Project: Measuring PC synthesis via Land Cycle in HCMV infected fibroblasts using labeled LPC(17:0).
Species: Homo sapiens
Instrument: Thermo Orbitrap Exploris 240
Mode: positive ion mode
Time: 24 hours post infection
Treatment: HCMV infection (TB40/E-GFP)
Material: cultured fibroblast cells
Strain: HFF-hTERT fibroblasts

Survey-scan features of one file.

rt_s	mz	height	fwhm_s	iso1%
414	489.4154	9.3e4	4	-
415	502.3524	2.1e5	12	-
415	808.5118	2.0e5	32	-
415	797.5102	1.7e5	6	-
415	844.5088	1.6e5	11	-
415	783.5146	1.2e5	4	-
415	251.1642	7.3e4	4	-
415	810.5263	5.5e5	11	-
415	532.4699	5.3e5	4	33
415	611.6086	5.1e5	3	-
415	724.4885	3.2e5	7	48
415	690.5435	3.0e5	12	-
415	637.6041	2.2e5	4	-
415	536.4846	2.1e5	3	-
415	636.4957	2.1e5	8	-
415	339.3452	1.3e5	8	-
415	483.2716	1.1e5	4	-
416	1249.8141	6.5e5	4	61
416	693.6136	4.0e5	9	-
416	651.5668	3.7e5	6	-
416	878.6561	3.5e5	5	64
416	766.5960	3.3e5	7	55
416	1271.7967	2.8e5	6	95
416	830.5704	2.6e5	11	46
416	474.4670	2.4e5	3	-
416	924.5655	1.6e5	7	-
416	359.2047	1.4e5	5	-
416	726.5845	1.2e5	4	-
416	727.5092	1.0e5	4	-
416	526.3163	8.9e4	7	-
417	579.5346	8.2e5	4	46
417	861.5464	7.6e5	5	46
417	840.5679	3.5e5	3	-
417	900.6384	3.0e5	6	-
417	423.3810	2.2e5	4	-
417	802.5375	1.9e5	7	-
417	813.4985	1.8e5	5	-
417	812.5866	1.7e5	3	-
417	701.5584	1.6e5	6	-
417	395.2259	1.6e5	8	-
417	883.5276	1.4e5	5	-
417	796.5081	3.2e5	9	-
417	437.2728	1.3e5	5	-
417	464.2644	1.3e5	4	-
417	833.5110	1.3e5	5	-
417	621.4067	1.2e5	4	-
418	668.6182	4.0e5	6	46
418	1054.7247	2.9e5	4	50
418	934.5482	1.8e5	4	-
418	786.5332	1.6e5	4	-
418	699.2563	1.4e5	9	-
418	899.5622	9.0e5	8	51
418	617.5502	8.7e5	7	41
418	776.5195	4.7e5	6	58
418	858.5257	4.4e5	10	64
418	714.5067	3.5e5	7	64
418	1076.7078	3.3e5	4	-
418	878.5836	3.2e5	8	-
418	786.5038	2.7e5	4	-
418	779.5375	2.1e5	11	-
418	569.4773	1.9e5	4	-
418	691.5479	1.3e5	10	-
418	419.2428	1.0e5	7	-
419	613.5154	3.1e5	5	-
419	804.6101	2.6e5	9	58
419	607.4338	2.6e5	4	-
419	694.6179	2.3e5	7	-
419	828.6111	1.8e5	11	-
419	540.5344	1.6e5	3	-
419	381.1673	1.4e5	10	-
420	628.5509	8.5e5	6	-
420	368.3887	4.6e5	5	-
420	921.5440	2.8e5	6	-
420	833.2414	2.1e5	11	-
420	846.5247	2.1e5	11	-
420	965.6171	1.9e5	3	-
420	912.6389	1.8e5	4	-
420	824.6050	1.6e5	6	-
420	676.5279	1.4e5	7	-
420	520.4361	1.2e5	4	-
420	736.5846	6.5e5	6	-
420	877.5805	5.4e5	13	-
420	444.4412	3.4e5	3	-
420	441.2248	3.2e5	99	-
420	811.5285	3.1e5	13	-
420	826.5957	2.2e5	6	-
421	712.4878	7.7e5	6	61
421	834.5252	3.9e5	11	54
421	890.6568	3.4e5	6	-
421	427.4144	3.0e5	4	-
421	453.3937	2.4e5	4	-
421	479.3194	1.6e5	4	-
421	752.5956	1.3e5	8	-
422	818.5696	9.3e5	10	50
422	828.5515	3.0e5	5	-
422	1440.8909	2.3e5	4	-
422	1463.8808	1.6e5	3	-
422	792.6107	3.6e5	11	-
423	933.5444	4.9e5	5	71
423	743.5870	3.6e5	2	-
